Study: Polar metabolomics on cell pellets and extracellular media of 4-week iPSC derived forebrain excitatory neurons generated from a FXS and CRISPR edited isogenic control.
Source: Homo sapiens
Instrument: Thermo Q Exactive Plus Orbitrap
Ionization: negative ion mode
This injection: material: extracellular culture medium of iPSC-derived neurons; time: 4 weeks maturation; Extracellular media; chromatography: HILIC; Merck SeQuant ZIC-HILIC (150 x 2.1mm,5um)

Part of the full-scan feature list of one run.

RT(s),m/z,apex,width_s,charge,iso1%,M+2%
647,196.923,1.0e6,10,-,-,-
647,97.958,4.3e5,12,-,-,-
649,174.937,1.7e6,14,-,-,-
649,336.859,6.1e5,10,-,-,-
655,106.040,1.0e7,12,-,-,-
655,191.019,5.2e6,7,1,7,-
655,122.035,1.4e6,26,-,-,-
655,111.008,6.4e5,7,-,-,-
657,91.029,1.7e6,61,-,-,-
659,96.968,5.7e5,113,-,-,-
663,154.061,9.1e5,77,-,-,-
668,136.051,9.6e5,28,1,6,-
687,172.957,1.8e6,71,-,-,-
692,131.082,5.5e5,19,-,-,-
704,240.871,6.9e5,28,-,-,-
704,234.872,4.2e5,29,-,-,-
705,238.870,4.9e5,28,-,-,-
705,237.871,4.8e5,25,-,-,-
713,106.040,8.4e6,58,-,-,-
714,136.051,9.7e5,26,-,-,-
729,106.040,6.1e6,35,-,-,-
729,91.029,1.2e6,22,-,-,-
729,136.051,7.4e5,26,-,-,-
743,94.979,4.0e6,6,-,-,-
749,136.051,5.5e5,10,-,-,-
753,145.097,4.5e6,20,1,7,-
753,194.905,9.4e5,64,-,-,-
753,313.186,6.2e5,20,1,16,-
756,116.927,1.1e6,102,-,-,-
761,94.979,4.3e6,9,-,-,-
764,154.946,6.0e5,278,-,-,-
768,94.979,4.0e6,7,-,-,-
780,131.035,9.0e5,39,-,-,-
780,107.024,5.5e5,22,-,-,-
781,172.957,1.9e6,214,-,-,-
781,122.035,9.8e5,54,1,6,-
781,108.019,4.2e5,20,-,-,-
783,91.029,1.2e6,62,-,-,-
783,136.051,8.3e5,49,-,-,-
785,173.104,5.1e6,23,1,7,-
785,131.082,1.2e6,22,1,6,-
785,195.086,7.9e5,23,1,9,-
793,89.023,1.8e6,122,-,-,-
810,91.029,8.3e5,10,-,-,-
813,136.051,5.2e5,10,-,-,-
828,91.029,6.1e5,9,-,-,-
833,136.051,5.1e5,15,1,6,-
835,94.979,3.7e6,7,-,-,-
855,189.078,6.1e5,13,-,-,-
857,106.040,8.8e6,13,1,6,2
857,107.035,4.1e6,13,1,4,-
857,132.056,2.2e6,35,-,-,-
857,145.051,2.0e6,13,1,7,6
857,91.029,1.7e6,32,1,6,-
857,122.035,1.3e6,13,1,6,-
857,148.051,1.3e6,13,1,8,-
857,131.035,1.3e6,13,1,7,28
857,136.051,1.2e6,13,1,6,-
857,134.035,1.1e6,13,1,7,7
857,92.024,1.0e6,13,-,-,-
857,163.062,1.0e6,13,1,9,7
857,121.051,9.6e5,13,-,-,-
857,130.040,8.1e5,31,1,8,12
857,159.067,8.1e5,13,1,10,-
857,157.051,7.9e5,13,1,10,-
857,171.067,7.9e5,15,1,10,-
857,107.024,7.4e5,13,-,-,-
857,133.051,7.3e5,31,1,7,-
857,175.062,6.8e5,13,1,8,-
857,108.019,6.5e5,13,-,-,-
857,124.051,6.5e5,20,-,-,-
857,110.035,6.2e5,12,-,-,-
857,147.067,5.6e5,13,-,-,-
857,186.078,5.3e5,13,1,11,15
857,162.066,5.2e5,15,-,-,-
857,90.008,5.2e5,13,-,-,-
857,149.046,5.0e5,13,-,-,-
857,93.008,4.9e5,13,-,-,-
857,125.035,4.9e5,19,-,-,-
857,187.062,4.9e5,15,-,-,-
857,202.073,4.3e5,12,-,-,-
857,160.051,4.2e5,13,-,-,-
857,119.024,4.1e5,13,-,-,-
857,173.046,4.1e5,13,-,-,-
870,136.051,7.9e5,13,-,-,-
890,106.040,4.4e6,6,-,-,-
906,136.051,8.6e5,16,1,7,4
915,136.051,9.3e5,18,-,-,-
922,91.029,1.4e6,25,-,-,-
928,91.029,9.1e5,10,-,-,-
928,136.051,5.6e5,4,-,-,-
941,136.051,7.3e5,9,-,-,-
949,106.040,7.9e6,23,-,-,-
949,121.028,4.5e5,136,-,-,-
960,107.035,1.8e7,6,1,5,-
960,83.024,9.6e6,6,1,4,-
960,145.051,7.9e6,6,-,-,-
960,122.035,6.7e6,6,-,-,-
960,121.051,3.6e6,6,-,-,-
960,107.024,3.5e6,6,-,-,-
